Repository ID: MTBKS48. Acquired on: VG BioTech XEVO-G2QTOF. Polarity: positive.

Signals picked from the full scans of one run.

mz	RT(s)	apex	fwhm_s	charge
186.956	499	6.3e2	2	-
139.986	501	6.2e2	1	-
169.979	501	4.9e2	2	-
304.300	501	3.4e2	4	-
325.238	501	4.9e2	2	-
233.189	501	4.3e2	2	-
169.976	502	3.3e2	5	-
110.021	502	5.6e2	1	-
130.049	503	3.7e2	1	-
233.192	503	3.9e2	1	-
158.961	504	7.1e2	4	-
141.983	504	3.4e2	1	-
111.522	505	3.3e2	1	-
186.959	505	3.3e2	3	-
130.049	507	3.2e2	1	-
169.977	507	3.2e2	3	-
139.992	508	4.4e2	1	-
158.961	509	7.3e2	2	-
353.269	510	8.9e2	3	-
261.219	510	4.1e2	0	-
158.966	510	3.1e2	1	-
186.981	511	3.7e2	1	-
353.265	511	8.5e2	1	1
110.021	512	5.4e2	1	-
169.978	512	3.2e2	4	-
184.986	513	4.3e2	6	-
186.957	513	3.3e2	2	-
353.267	513	7.0e2	2	-
154.991	513	3.7e2	1	-
158.963	514	6.4e2	1	-
90.507	515	3.7e2	1	-
335.253	516	3.3e2	2	-
364.319	516	5.3e2	1	-
110.022	517	5.5e2	1	-
186.957	517	3.9e2	1	-
158.961	517	6.7e2	3	-
184.984	518	4.1e2	1	-
169.977	518	3.7e2	1	-
110.021	519	6.9e2	1	-
279.091	519	3.2e2	1	-
158.961	519	5.6e2	2	-
154.990	519	3.6e2	0	-
156.990	520	3.2e2	1	-
184.988	520	4.3e2	1	-
186.955	521	3.2e2	3	-
139.986	522	5.0e2	1	-
90.505	522	4.2e2	1	-
158.962	522	5.3e2	2	-
353.263	522	3.6e2	0	-
213.148	523	5.9e2	3	-
213.150	524	6.3e2	3	-
158.959	524	4.5e2	1	-
110.020	524	4.6e2	1	-
90.508	524	4.0e2	1	-
111.522	524	3.7e2	1	-
275.203	524	4.7e2	1	-
353.270	524	4.1e2	3	-
170.097	525	9.1e2	5	1
158.960	525	5.1e2	1	-
293.212	525	4.2e2	2	-
141.984	525	3.5e2	2	-
476.272	527	5.3e2	0	-
186.982	527	3.4e2	1	-
293.213	527	4.5e2	1	-
476.275	528	7.0e2	1	-
518.331	528	4.7e2	1	-
112.519	528	3.2e2	1	-
139.988	528	7.8e2	2	-
476.268	528	4.6e2	1	-
141.983	529	3.2e2	6	-
275.203	529	5.8e2	1	-
130.049	529	3.1e2	1	-
476.276	530	4.8e2	2	-
90.507	530	3.4e2	2	-
139.985	530	4.9e2	2	-
90.508	531	3.4e2	3	-
186.960	532	3.8e2	3	-
186.954	532	3.6e2	1	-
519.331	532	4.9e2	1	1
184.988	532	6.2e2	1	-
111.523	533	3.7e2	0	-
519.322	533	3.8e2	3	-
158.962	534	5.5e2	3	-
110.020	534	5.2e2	1	-
337.275	535	3.2e2	2	-
184.985	536	5.1e2	3	-
90.508	537	4.4e2	4	-
110.022	538	3.5e2	1	-
112.017	538	9.1e2	2	-
90.508	541	4.8e2	1	-
141.983	541	3.8e2	3	-
158.962	542	4.9e2	1	-
90.508	543	4.9e2	1	-
158.961	544	4.6e2	2	-
184.986	545	6.5e2	7	-
111.522	546	4.8e2	1	-
110.020	547	4.5e2	2	-
111.519	548	3.3e2	1	-
158.962	548	5.6e2	4	-
186.982	548	3.1e2	1	-
156.991	552	3.3e2	1	-
90.509	553	3.6e2	1	-
130.048	553	4.7e2	1	-
111.521	553	3.5e2	1	-
184.989	553	3.9e2	2	-
478.294	554	7.6e2	2	-
141.984	554	5.7e2	3	-
478.289	554	7.3e2	1	-
337.274	554	7.3e2	3	-
478.292	555	7.8e2	2	-
337.273	556	6.9e2	1	-
521.350	557	5.6e2	3	-
521.340	557	4.4e2	2	-
200.200	557	8.9e2	3	-
90.509	558	3.6e2	1	-
158.962	559	4.0e2	2	1
111.520	560	4.8e2	1	-
141.983	561	3.2e2	6	-
111.522	563	3.8e2	2	-
110.020	563	4.4e2	1	-
130.050	563	3.2e2	1	-
353.270	563	5.0e2	5	-
186.980	563	3.3e2	1	-
90.507	563	5.2e2	1	-
298.345	564	3.6e2	1	-
141.985	564	3.4e2	2	-
158.964	564	3.6e2	2	-
110.021	565	5.0e2	1	-
141.982	565	4.7e2	1	-
111.521	565	3.6e2	1	-
521.351	567	4.0e2	1	-
184.987	567	5.7e2	3	-
184.983	568	4.0e2	2	-
158.961	568	4.6e2	1	-
184.985	569	7.2e2	4	-
141.984	569	4.5e2	1	-
110.019	570	4.7e2	1	-
111.521	570	3.3e2	1	-
90.507	570	3.6e2	2	-
478.291	570	7.0e2	1	-
311.262	571	4.5e2	1	-
337.271	571	3.2e2	1	-
521.335	571	4.1e2	3	-
327.373	571	3.6e2	1	-
337.279	571	3.2e2	1	-
141.986	572	3.4e2	0	-
111.522	572	5.8e2	1	-
555.297	572	4.1e2	6	-
186.984	573	3.2e2	1	-
110.019	573	3.5e2	2	-
91.507	573	3.1e2	1	-
312.262	574	3.6e2	1	-
111.525	574	3.3e2	1	-
90.508	574	4.2e2	3	-
184.987	574	6.5e2	2	-
555.290	575	4.3e2	3	-
184.983	575	3.6e2	1	-
337.276	575	3.3e2	1	-
279.092	575	3.4e2	1	-
130.049	575	3.6e2	1	-
110.020	575	4.3e2	1	-
313.275	575	4.1e2	3	-
111.523	576	3.8e2	2	-
141.984	578	4.3e2	3	-
313.273	578	3.4e2	1	-
184.986	578	5.8e2	1	-
111.522	578	3.9e2	1	-
313.268	578	3.5e2	1	-
110.020	579	4.0e2	2	-
141.983	579	3.8e2	1	-
90.507	580	3.6e2	2	-
111.521	580	4.4e2	2	-
141.985	580	4.2e2	1	-
337.271	580	3.6e2	1	-
184.986	580	6.8e2	2	-
156.990	582	3.9e2	1	-
284.913	582	4.3e2	1	-
311.259	583	8.1e2	3	-
186.982	584	3.7e2	3	-
141.984	584	3.7e2	4	-
90.509	584	3.5e2	1	-
311.264	584	5.6e2	1	-
335.261	586	3.2e2	2	-
311.263	586	5.7e2	1	-
158.960	587	3.4e2	1	-
110.020	587	3.5e2	1	-
184.986	588	7.1e2	7	-
111.522	588	4.1e2	1	-
335.261	588	3.2e2	2	-
158.963	588	3.5e2	2	-
311.255	588	5.1e2	1	-
223.989	589	4.1e2	1	-
90.509	589	5.2e2	3	-
311.262	589	4.1e2	1	-
130.051	589	3.3e2	3	-
112.519	590	3.2e2	1	-
111.521	590	3.2e2	1	-
282.277	590	3.1e2	1	-
311.253	591	3.4e2	1	-
641.458	591	3.2e2	0	-
